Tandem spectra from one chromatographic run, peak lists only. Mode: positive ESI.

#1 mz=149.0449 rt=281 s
65.0391=25
73.0476=54
75.0267=20
91.0579=100
93.0375=53
121.0284=79
121.0390=21
149.0450=45

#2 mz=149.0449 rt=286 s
65.0392=16
73.0473=32
75.0269=25
89.8943=10
91.0524=14
91.0579=100
93.0368=41
121.0287=56
121.0385=11
149.0444=50

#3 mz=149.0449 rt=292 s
65.0391=30
73.0474=41
75.0267=36
91.0579=100
93.0372=53
121.0288=62
121.0380=13
149.0451=48

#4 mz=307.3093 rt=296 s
58.0658=17
59.0691=10
59.0719=2
91.0547=29
92.0580=47
93.0615=18
94.0651=3
213.2405=8
214.2443=19
215.2466=11
227.1068=3
307.3098=100

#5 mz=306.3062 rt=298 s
58.0658=31
59.0692=10
91.0547=56
92.0580=52
93.0613=10
212.2372=5
213.2407=22
214.2440=20
306.3063=100

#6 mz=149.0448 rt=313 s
52.0560=15
65.0392=25
73.0474=61
75.0267=46
91.0581=100
93.0373=90
111.0451=19
121.0286=87
121.0374=16
149.0450=63

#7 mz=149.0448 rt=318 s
65.0071=12
65.0392=32
73.0474=41
75.0268=32
91.0579=100
93.0373=55
121.0289=62
121.0380=15
126.9716=13
140.8620=12
149.0441=54

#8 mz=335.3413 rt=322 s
58.0658=24
59.0628=2
59.0692=12
60.0725=2
91.0547=33
92.0580=44
93.0613=16
225.9808=1
241.2713=8
242.2750=19
243.2783=12
335.3410=100

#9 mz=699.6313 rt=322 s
58.0658=10
91.0547=27
240.2685=18
332.3309=100

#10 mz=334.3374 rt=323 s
58.0658=26
59.0692=8
91.0547=42
92.0580=36
93.0614=7
240.2689=3
241.2718=16
242.2751=19
334.3376=100

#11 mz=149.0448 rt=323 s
65.0393=16
73.0472=35
75.0268=19
91.0579=100
93.0374=52
105.0338=86
121.0287=70
149.0450=41

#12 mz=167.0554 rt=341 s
95.0491=59
121.0842=100
125.1070=88
133.9746=66
136.0413=47
167.0547=92

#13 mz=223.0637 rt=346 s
57.0707=49
91.0578=100
93.0544=48
125.9463=41
223.0639=66

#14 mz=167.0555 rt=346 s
79.0548=44
121.0843=100
121.1015=39
125.1074=70

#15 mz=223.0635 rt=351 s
57.0704=13
73.0044=13
73.0474=20
91.0579=34
149.0236=100
201.8765=11
207.0335=15
209.0099=19
220.1603=80
223.0631=47

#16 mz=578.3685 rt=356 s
57.0705=12
74.0970=100
218.1994=11
218.2266=6

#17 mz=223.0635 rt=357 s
57.0708=43
91.0580=68
108.0908=36
223.0637=100

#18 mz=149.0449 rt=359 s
65.0389=24
70.9863=16
73.0473=39
91.0578=100
93.0370=27
111.0434=19
121.0284=91
121.0390=25
149.0446=47

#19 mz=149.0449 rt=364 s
65.0393=18
73.0473=24
75.0268=17
91.0580=100
93.0370=32
111.0440=19
121.0287=96
149.0449=45

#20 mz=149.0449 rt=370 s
65.0393=37
73.0473=35
91.0575=95
93.0370=62
121.0286=100
149.0451=53

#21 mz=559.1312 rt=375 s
112.1285=6
412.4226=7
472.2563=7
559.1310=100

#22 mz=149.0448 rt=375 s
59.9223=31
91.0579=100
121.0288=99
134.1521=32
149.0447=45

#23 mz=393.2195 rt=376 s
59.9355=5
108.9929=5
219.1166=53
251.9272=8
303.3290=12
307.1353=25
309.1504=35
311.1646=12
325.1458=13
327.1625=32
329.1772=100
347.1881=52

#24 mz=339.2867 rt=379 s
86.1016=3
121.1411=3
201.8746=3
217.8169=25
217.8438=13
303.3374=6
339.2868=100

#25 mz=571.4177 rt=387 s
217.8068=11
217.8343=14
303.3311=3
433.9931=2
537.7855=2
571.4180=100

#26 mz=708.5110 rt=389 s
57.0705=15
181.1294=5
225.9632=4
303.3325=10
327.0775=17
383.1407=49
439.2031=71
452.0940=5
474.1866=4
495.2659=100
551.3287=43
561.3342=5
607.3970=26
663.4528=13

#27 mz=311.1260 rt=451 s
84.0817=6
142.9383=100
267.8113=7
311.1271=36

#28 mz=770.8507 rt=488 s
90.9771=65
158.9641=63
226.9514=100
294.9384=3
303.3423=3
362.9258=11

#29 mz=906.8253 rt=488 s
90.9771=42
158.9640=45
218.7915=13
226.9515=100
294.9381=5
362.9266=21
430.9156=8

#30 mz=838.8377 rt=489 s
90.9771=50
158.9641=52
226.9514=100
294.9384=4
362.9258=17
430.9128=6

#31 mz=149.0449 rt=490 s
52.9955=24
55.0234=22
65.0391=23
73.0472=40
83.9621=22
89.1212=26
91.0576=100
93.0369=49
121.0278=91
149.0444=32

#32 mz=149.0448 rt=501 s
57.9354=16
71.9301=17
72.9377=18
73.0475=48
75.0266=38
91.0580=100
93.0369=33
113.9640=20
121.0287=89
121.0387=21
131.9743=29
149.0449=49

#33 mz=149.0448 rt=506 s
72.9376=17
73.0474=37
75.0267=23
91.0579=100
93.0372=55
113.9639=12
121.0288=61
121.0373=12
131.0668=12
131.9744=13
149.0452=53

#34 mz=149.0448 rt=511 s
65.0391=23
72.9375=16
73.0474=45
75.0268=31
91.0578=100
93.0368=43
107.9063=15
113.9641=21
115.9703=35
121.0287=68
121.0382=19
131.9743=22
143.9271=28
149.0450=50

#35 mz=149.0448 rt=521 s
65.0392=16
73.0472=33
75.0265=22
79.9493=10
91.0579=100
93.0368=32
107.9061=28
113.9641=10
115.9701=27
121.0287=57
121.0377=13
143.9272=18
149.0436=43

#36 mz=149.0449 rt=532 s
65.0393=14
73.0472=38
75.0267=20
91.0580=100
93.0370=35
107.9062=18
115.9703=16
116.9667=13
121.0287=41
121.0390=8
143.9269=12
149.0446=58

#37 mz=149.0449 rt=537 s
65.0392=13
73.0473=36
75.0267=23
91.0580=100
93.0377=43
115.9702=21
116.9658=13
118.0277=9
121.0287=44
121.0385=12
121.0644=9
143.9269=23
143.9763=10
149.0447=56

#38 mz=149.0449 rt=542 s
65.0393=11
73.0475=37
75.0267=22
91.0578=100
93.0371=45
107.9062=19
115.9701=21
116.9659=16
121.0284=49
121.0388=17
133.0150=13
138.9860=12
149.0446=58

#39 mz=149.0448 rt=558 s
65.0391=18
73.0472=44
75.0268=36
91.0577=100
93.0369=43
107.9056=10
115.9702=17
121.0284=33
121.0379=11
141.1085=11
149.0440=47

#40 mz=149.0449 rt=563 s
65.0391=13
73.0474=49
75.0267=32
91.0578=100
93.0373=54
107.9061=18
115.0213=11
115.9702=21
116.9663=18
121.0290=50
121.0375=9
143.0762=10
143.9271=16
149.0447=54

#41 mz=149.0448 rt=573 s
53.0181=8
55.0580=8
65.0393=10
73.0474=41
75.0267=33
79.8839=8
79.9493=9
91.0578=100
93.0373=47
115.9700=19
116.9661=9
121.0286=36
149.0449=45

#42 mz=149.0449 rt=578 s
65.0392=11
73.0474=36
75.0266=17
91.0579=100
93.0374=41
94.9968=8
115.9703=22
116.9659=9
121.0286=32
149.0444=44

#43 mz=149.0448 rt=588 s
65.0394=11
73.0473=39
75.0268=22
91.0579=100
93.0372=46
115.9705=10
121.0287=36
149.0447=49

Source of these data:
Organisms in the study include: Botrytis cinerea, Bacillus subtilis
Acquired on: Q Exactive HF
Study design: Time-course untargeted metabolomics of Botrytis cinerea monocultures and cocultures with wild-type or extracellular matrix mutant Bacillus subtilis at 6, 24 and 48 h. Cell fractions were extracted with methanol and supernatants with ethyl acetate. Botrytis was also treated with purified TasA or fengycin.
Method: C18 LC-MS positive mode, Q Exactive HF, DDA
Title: Botrytis-Bacillus - Interaction
